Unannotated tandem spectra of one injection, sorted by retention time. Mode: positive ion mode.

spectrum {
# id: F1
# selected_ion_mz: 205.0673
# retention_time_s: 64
m/z	Abund
58.070	37
65.979	34
82.020	35
86.966	29
105.027	24
118.091	31
119.895	27
121.012	27
121.961	32
124.853	36
128.067	26
128.954	28
130.049	64
142.050	32
143.069	38
145.969	32
150.029	33
155.997	32
157.031	27
158.079	30
159.087	26
160.095	30
166.949	34
176.872	35
186.076	28
187.085	30
188.059	66
193.050	27
203.052	116
203.103	39
205.068	999
}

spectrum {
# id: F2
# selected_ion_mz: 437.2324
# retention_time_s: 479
m/z	Abund
111.841	33
172.806	47
195.049	34
198.012	33
213.029	36
259.066	31
270.717	39
281.074	33
299.898	35
313.343	29
315.309	37
326.831	38
339.348	31
350.943	40
353.734	41
357.348	23
358.376	37
358.858	29
361.423	35
365.829	37
366.153	45
368.881	49
376.801	45
377.393	50
378.945	41
381.697	35
384.935	48
386.769	40
392.181	33
395.847	33
412.997	38
416.845	34
421.245	32
428.140	36
435.298	34
437.234	999
}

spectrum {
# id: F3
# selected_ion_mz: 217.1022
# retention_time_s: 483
m/z	Abund
58.034	92
91.078	73
99.998	64
131.948	79
141.052	76
158.929	71
158.959	125
162.872	64
178.916	52
186.049	68
213.974	80
217.105	999
}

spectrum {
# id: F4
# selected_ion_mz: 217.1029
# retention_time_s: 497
m/z	Abund
51.052	78
75.082	88
76.091	80
77.064	69
120.843	80
122.871	64
148.975	82
154.145	64
158.961	134
165.097	78
177.081	75
181.119	106
185.981	66
186.965	62
193.985	76
209.045	82
217.104	999
}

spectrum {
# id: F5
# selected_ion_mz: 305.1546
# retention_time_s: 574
m/z	Abund
84.096	45
94.044	47
161.079	47
171.842	42
206.943	55
227.873	45
235.908	61
237.877	50
243.898	67
245.893	77
246.750	65
261.905	61
263.011	48
263.821	56
263.906	73
264.886	51
269.915	32
270.939	45
270.965	51
276.120	56
280.890	53
281.910	79
290.128	69
290.202	45
292.935	61
300.008	50
303.116	104
303.163	43
305.158	999
}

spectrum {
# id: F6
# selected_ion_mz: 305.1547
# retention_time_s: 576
m/z	Abund
96.862	49
105.043	63
146.987	54
152.991	55
169.924	54
177.121	46
193.049	63
198.990	52
207.049	48
218.181	53
220.134	70
221.960	52
223.913	67
232.855	52
247.257	63
262.946	52
263.911	92
264.834	66
279.890	57
281.067	54
281.917	106
286.919	63
289.244	48
289.945	58
303.125	61
303.150	58
303.236	50
305.157	999
}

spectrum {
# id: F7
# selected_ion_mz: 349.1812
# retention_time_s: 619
m/z	Abund
135.940	78
157.130	103
157.839	86
180.972	88
199.114	71
234.937	92
241.146	86
254.887	55
257.911	71
266.853	92
267.732	88
273.037	69
292.207	80
299.895	101
300.040	74
307.163	93
321.124	92
325.867	86
332.973	112
334.038	76
347.210	72
347.251	80
349.184	999
}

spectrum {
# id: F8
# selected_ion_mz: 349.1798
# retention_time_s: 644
m/z	Abund
127.098	69
144.104	72
151.111	69
172.858	60
203.104	58
207.078	82
219.022	90
234.019	68
245.922	58
252.881	58
273.938	75
275.978	77
287.850	55
287.955	79
297.009	57
298.905	68
304.739	79
308.999	58
309.069	82
311.854	85
314.149	71
318.365	63
325.877	69
328.981	83
329.025	55
329.169	60
333.171	55
338.292	88
347.186	69
347.232	594
347.307	47
349.181	999
}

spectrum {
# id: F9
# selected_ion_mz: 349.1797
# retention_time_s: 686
m/z	Abund
94.932	90
124.003	102
183.978	83
217.776	68
255.875	78
284.873	66
286.057	92
289.034	73
291.802	59
292.870	73
303.944	65
331.191	93
347.175	48
349.184	999
}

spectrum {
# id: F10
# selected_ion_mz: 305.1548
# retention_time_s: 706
m/z	Abund
59.909	30
110.015	35
133.881	27
152.907	28
155.068	26
155.976	26
181.936	29
183.785	27
197.890	31
208.885	36
208.932	30
211.054	36
214.090	33
219.809	27
227.842	28
237.877	28
238.734	29
239.969	39
243.232	35
244.865	27
245.896	37
255.874	42
256.263	115
257.263	26
257.989	32
261.930	33
262.120	31
263.901	61
265.904	33
280.869	37
287.121	29
287.887	30
305.157	999
}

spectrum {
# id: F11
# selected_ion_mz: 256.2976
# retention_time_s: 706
m/z	Abund
120.982	82
144.175	92
151.904	107
163.935	77
165.898	75
168.926	153
183.912	241
185.909	90
191.107	92
195.910	101
196.979	111
199.855	88
201.919	50
206.162	94
207.883	111
213.923	168
213.973	103
215.922	92
217.851	90
222.173	98
231.144	140
235.901	73
236.935	73
238.940	88
240.197	329
241.194	105
249.836	86
256.298	999
}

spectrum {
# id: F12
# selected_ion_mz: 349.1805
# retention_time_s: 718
m/z	Abund
137.956	58
227.032	57
232.993	58
250.174	172
251.183	86
252.877	47
259.923	53
264.827	54
265.861	46
270.944	62
275.877	50
281.900	42
301.028	74
301.746	54
304.869	51
308.882	61
309.064	51
316.895	67
329.898	59
333.879	65
341.792	54
347.163	53
347.309	50
349.182	999
}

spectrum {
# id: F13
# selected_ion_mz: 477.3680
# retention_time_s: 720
m/z	Abund
144.912	74
229.938	77
237.812	66
249.115	77
250.143	89
250.174	999
251.180	395
252.175	68
253.179	83
329.801	83
336.412	68
385.011	77
404.281	66
412.271	66
420.838	70
461.401	91
}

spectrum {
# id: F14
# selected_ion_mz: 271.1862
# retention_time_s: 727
m/z	Abund
81.932	32
115.977	36
135.078	34
137.093	33
158.962	43
163.147	65
176.970	31
189.168	37
193.011	41
193.922	31
208.002	32
213.140	33
223.030	39
223.199	39
223.970	29
230.008	36
230.958	30
233.086	43
234.008	33
243.153	32
247.906	28
249.982	30
251.047	37
252.968	30
253.218	29
254.296	36
256.945	41
259.778	31
267.163	32
268.185	33
269.200	45
271.188	999
}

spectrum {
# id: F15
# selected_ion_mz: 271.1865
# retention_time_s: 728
m/z	Abund
55.020	49
87.917	27
96.919	31
103.076	46
115.964	30
115.979	28
117.959	32
125.094	29
128.952	62
137.096	36
138.137	36
140.109	54
143.115	41
144.002	48
144.999	29
146.962	31
156.052	32
158.961	96
159.960	38
172.922	30
173.076	27
175.117	33
180.141	32
185.933	31
197.181	34
207.173	28
208.948	34
211.988	30
213.882	28
216.964	30
224.200	29
241.907	27
269.207	29
271.190	999
}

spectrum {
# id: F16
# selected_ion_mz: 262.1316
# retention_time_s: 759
m/z	Abund
98.946	276
100.069	226
101.023	295
125.093	314
153.997	251
191.917	295
194.094	308
196.876	276
201.068	251
201.248	346
201.802	251
204.014	245
220.951	270
229.240	283
236.949	276
238.966	283
249.909	270
251.018	433
262.134	999
}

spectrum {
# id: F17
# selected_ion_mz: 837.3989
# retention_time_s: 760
m/z	Abund
261.220	42
289.053	70
301.204	54
363.247	50
442.300	45
509.148	64
513.300	42
514.302	38
529.167	43
561.663	49
675.337	77
744.263	43
772.510	50
827.245	42
835.422	44
835.736	56
837.405	999
}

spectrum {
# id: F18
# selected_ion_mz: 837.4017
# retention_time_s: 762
m/z	Abund
190.175	44
232.933	48
313.912	42
328.843	44
346.159	43
347.078	70
513.289	74
513.321	67
514.305	47
526.423	40
530.243	43
628.163	45
674.842	43
675.360	92
675.411	59
676.359	34
778.563	38
808.161	41
821.518	51
825.750	38
837.406	999
}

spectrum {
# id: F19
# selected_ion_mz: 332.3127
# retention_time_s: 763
m/z	Abund
104.876	95
118.961	81
121.879	105
130.968	63
187.939	66
197.049	75
199.869	68
217.161	76
245.123	66
248.262	60
250.027	73
253.793	63
263.827	58
264.176	73
266.702	66
269.198	70
277.835	58
280.092	66
280.832	83
282.281	60
284.291	239
285.289	52
292.188	63
313.052	75
314.311	60
330.144	73
332.316	999
}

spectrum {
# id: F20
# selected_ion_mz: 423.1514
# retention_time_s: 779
m/z	Abund
118.086	107
158.966	96
198.087	94
202.122	79
207.124	92
210.086	75
211.231	77
212.077	73
225.102	177
226.101	87
227.122	90
234.135	87
242.154	109
244.056	90
257.131	119
267.181	75
269.009	88
271.105	85
275.135	79
285.127	135
286.127	239
288.922	117
322.137	77
342.861	79
349.118	88
354.006	77
360.688	83
365.843	77
379.157	83
385.172	79
388.943	83
406.161	83
414.482	98
419.184	113
421.297	85
423.156	999
}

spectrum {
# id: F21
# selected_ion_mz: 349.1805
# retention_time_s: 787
m/z	Abund
114.980	78
120.028	66
170.111	74
185.856	91
249.833	60
254.168	72
265.123	79
272.987	86
291.037	69
298.710	78
310.111	55
311.236	62
333.277	76
344.222	97
347.120	62
349.183	999
}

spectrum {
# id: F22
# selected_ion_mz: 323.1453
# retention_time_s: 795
m/z	Abund
95.086	96
117.061	126
127.848	109
135.128	122
137.137	83
138.050	105
140.008	185
158.011	107
173.961	92
174.897	83
177.192	83
178.107	96
181.985	92
183.131	94
199.035	109
224.133	81
226.134	118
231.084	113
231.911	83
233.179	102
235.892	87
236.054	102
237.150	89
246.072	105
262.278	79
267.201	87
268.024	89
277.089	94
284.151	113
289.253	83
294.029	98
298.826	83
309.020	87
321.134	116
321.236	183
323.145	999
}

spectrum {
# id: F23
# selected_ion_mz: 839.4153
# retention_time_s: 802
m/z	Abund
228.140	91
332.282	60
351.173	60
355.187	58
355.288	66
368.284	69
377.921	63
398.861	63
431.692	77
432.830	55
473.013	60
515.341	57
515.824	55
516.765	68
677.370	175
678.374	58
701.454	57
715.274	57
726.808	69
729.348	71
778.754	71
779.809	61
818.830	80
837.479	57
837.669	46
837.905	68
839.425	999
}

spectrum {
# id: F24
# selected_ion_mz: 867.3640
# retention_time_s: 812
m/z	Abund
210.838	20
239.966	25
287.968	21
293.725	30
383.077	21
393.766	20
399.824	21
406.285	26
408.502	24
433.873	20
451.519	20
451.714	25
453.167	999
454.171	224
455.165	108
456.174	21
}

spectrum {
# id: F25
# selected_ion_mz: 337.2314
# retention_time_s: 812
m/z	Abund
94.052	48
96.962	62
107.062	51
129.053	58
142.004	43
150.944	52
166.851	58
181.175	46
187.975	56
194.157	58
204.010	50
236.092	67
239.161	174
240.170	99
251.162	48
252.868	58
258.057	53
268.125	63
269.332	57
275.092	63
283.135	57
292.073	45
292.301	81
293.848	51
299.091	47
317.098	53
335.158	56
335.226	52
335.292	63
337.233	999
}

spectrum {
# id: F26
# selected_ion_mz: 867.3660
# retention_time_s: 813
m/z	Abund
163.161	29
203.096	34
259.927	36
260.971	29
292.297	28
295.933	29
317.151	27
339.086	30
364.280	28
377.179	35
382.789	30
422.985	27
439.196	26
442.414	30
449.011	31
452.861	37
453.167	999
454.056	26
454.168	289
455.166	190
456.172	72
456.830	31
457.200	28
458.170	23
527.209	31
650.279	31
784.423	27
785.878	31
813.876	30
825.906	27
}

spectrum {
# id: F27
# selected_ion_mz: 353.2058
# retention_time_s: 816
m/z	Abund
102.946	92
129.057	83
191.176	73
200.802	96
200.977	85
201.064	85
212.042	106
214.997	75
238.098	83
240.095	81
249.858	75
257.060	96
288.820	79
293.209	51
296.176	100
311.144	81
314.975	71
327.193	71
350.170	81
351.184	179
353.207	999
}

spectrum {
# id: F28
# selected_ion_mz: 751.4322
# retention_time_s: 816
m/z	Abund
49.953	31
75.934	42
167.909	36
195.056	40
200.991	32
229.245	37
262.959	34
265.096	39
302.294	40
303.752	36
315.785	50
321.326	35
337.234	999
337.289	50
338.238	270
339.245	99
340.243	29
340.662	37
341.392	34
349.095	32
358.111	32
363.300	36
398.368	42
437.193	346
438.196	137
439.203	39
455.176	34
484.242	32
526.245	36
570.162	33
637.029	36
724.946	32
746.524	35
}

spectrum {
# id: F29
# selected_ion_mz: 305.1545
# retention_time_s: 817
m/z	Abund
82.889	39
91.052	24
110.038	26
122.038	32
124.074	27
135.116	48
140.068	26
143.836	43
147.115	28
150.054	49
151.066	62
152.069	24
153.163	35
155.969	30
165.819	25
167.092	26
173.990	30
174.108	26
179.073	26
181.033	28
187.972	28
230.289	36
237.883	23
238.900	25
263.744	25
285.888	32
301.924	30
303.038	23
303.134	129
305.157	999
}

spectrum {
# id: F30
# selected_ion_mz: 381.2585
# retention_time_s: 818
m/z	Abund
96.970	41
106.844	38
141.959	36
145.159	44
171.062	128
173.079	85
201.084	49
204.007	41
204.830	42
207.189	43
209.119	41
210.803	50
212.909	40
214.994	42
215.087	40
234.043	86
244.056	37
245.158	37
261.055	46
262.075	51
273.243	47
282.111	36
294.210	39
296.241	39
309.041	53
309.177	41
333.233	44
339.160	41
356.305	37
359.174	46
368.176	47
381.260	999
}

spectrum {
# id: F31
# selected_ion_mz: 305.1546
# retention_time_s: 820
m/z	Abund
123.070	48
136.040	40
140.996	48
150.052	32
151.058	36
155.096	45
160.862	29
160.996	32
165.077	36
166.084	33
173.031	31
187.109	34
190.998	32
208.766	36
209.011	59
211.070	33
221.013	44
222.866	33
224.170	29
226.057	38
226.183	29
227.189	31
229.150	35
239.040	29
241.929	32
251.009	37
256.130	35
257.038	30
269.108	28
280.817	30
281.916	33
288.105	29
298.869	29
303.136	230
303.199	47
305.158	999
}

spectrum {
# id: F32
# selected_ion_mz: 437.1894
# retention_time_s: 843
m/z	Abund
140.974	41
188.093	35
208.886	34
220.927	41
254.212	51
263.250	37
264.242	38
266.132	43
267.123	41
277.916	33
303.122	34
310.860	37
319.179	35
327.136	38
336.256	47
339.340	42
340.158	35
342.320	36
353.176	40
355.848	36
364.988	36
374.174	49
381.335	49
383.319	36
389.155	37
392.145	42
395.811	40
397.182	33
399.379	44
410.836	41
421.265	37
421.356	54
422.262	34
422.368	35
427.131	37
437.196	999
}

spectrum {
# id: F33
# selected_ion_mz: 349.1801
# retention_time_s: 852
m/z	Abund
123.118	36
140.978	39
141.128	29
150.029	31
158.969	31
198.151	41
205.837	37
209.955	39
210.864	33
211.972	33
217.144	30
223.219	34
234.007	31
237.012	29
249.185	38
253.134	34
255.894	30
263.159	31
264.870	36
276.222	32
278.902	37
281.851	35
300.018	42
307.800	31
308.670	37
317.861	41
318.109	43
321.265	40
328.873	33
331.006	32
331.325	32
332.656	35
336.062	36
343.831	33
347.197	29
349.185	999
}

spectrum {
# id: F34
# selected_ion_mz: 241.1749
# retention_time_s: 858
m/z	Abund
71.900	78
126.963	59
127.113	65
133.090	100
133.976	53
138.886	52
138.991	93
151.088	56
159.969	65
164.131	75
193.123	53
197.910	66
211.141	77
213.179	65
222.188	55
223.811	65
227.972	60
230.267	53
230.923	62
231.096	62
239.157	88
241.177	999
}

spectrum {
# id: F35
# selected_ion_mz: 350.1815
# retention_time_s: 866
m/z	Abund
87.861	231
121.097	277
123.118	369
128.002	277
133.075	300
141.133	331
145.964	369
165.128	384
187.153	269
192.174	307
231.218	277
243.215	407
260.888	292
261.223	999
290.088	331
292.023	354
327.014	384
335.262	407
350.184	876
}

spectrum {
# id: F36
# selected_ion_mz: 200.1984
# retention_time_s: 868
m/z	Abund
57.914	63
102.098	69
116.107	53
117.933	48
119.962	48
128.955	31
131.998	54
133.974	49
143.116	46
143.970	69
153.955	54
156.960	43
158.962	189
159.967	47
168.074	52
179.038	43
182.960	47
187.022	76
191.190	54
195.950	52
200.200	999
}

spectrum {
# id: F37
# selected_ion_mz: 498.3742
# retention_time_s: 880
m/z	Abund
126.018	85
137.134	89
162.111	110
173.080	150
219.137	100
226.951	77
236.150	405
237.158	77
240.926	62
265.969	85
294.931	60
329.021	87
337.270	91
350.211	87
383.295	81
391.470	87
393.832	85
408.755	114
413.024	75
418.975	79
440.995	96
441.091	100
444.085	79
478.438	73
480.374	118
481.364	85
495.222	100
495.428	77
496.367	137
498.376	999
}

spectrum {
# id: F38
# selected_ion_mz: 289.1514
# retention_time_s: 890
m/z	Abund
122.060	44
163.077	67
174.134	54
177.031	52
205.916	53
207.892	57
227.125	70
233.092	220
234.094	52
235.134	47
251.109	41
277.755	63
287.156	35
287.222	51
289.152	999
}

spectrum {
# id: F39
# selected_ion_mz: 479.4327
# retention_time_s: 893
m/z	Abund
112.895	46
125.106	41
141.961	37
151.047	42
213.147	39
225.139	36
226.142	42
251.161	38
298.087	41
301.008	39
307.863	41
317.921	43
321.329	205
322.325	43
340.689	41
373.300	41
384.726	37
421.355	65
422.367	39
423.356	45
425.790	42
436.073	49
437.371	43
441.765	39
443.012	56
446.290	46
457.004	47
457.766	39
458.192	44
460.420	50
461.429	225
462.428	67
476.310	41
476.803	40
477.236	50
479.437	999
}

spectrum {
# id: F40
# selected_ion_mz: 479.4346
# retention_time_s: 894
m/z	Abund
125.109	35
146.093	32
155.090	32
165.174	39
210.116	45
217.100	34
225.141	36
231.774	46
251.159	86
253.169	33
284.255	37
286.232	34
310.979	38
321.316	137
321.340	38
322.332	49
341.285	35
387.993	41
406.871	37
421.121	35
421.361	56
422.362	33
424.731	33
425.072	35
426.772	47
428.188	35
453.187	35
461.426	148
462.124	35
462.430	70
463.432	55
468.922	33
477.208	33
477.290	67
477.432	79
479.439	999
}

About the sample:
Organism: Peltigera hymenina (lichen)
MS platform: maXis
Method: UHPLC C18, Maxis Q-TOF, positive ESI
Extract: 50:50 acetonitrile/water
Material: lichen surface scrape
Title: Peltigera sp Lichen Average Surface Scrape
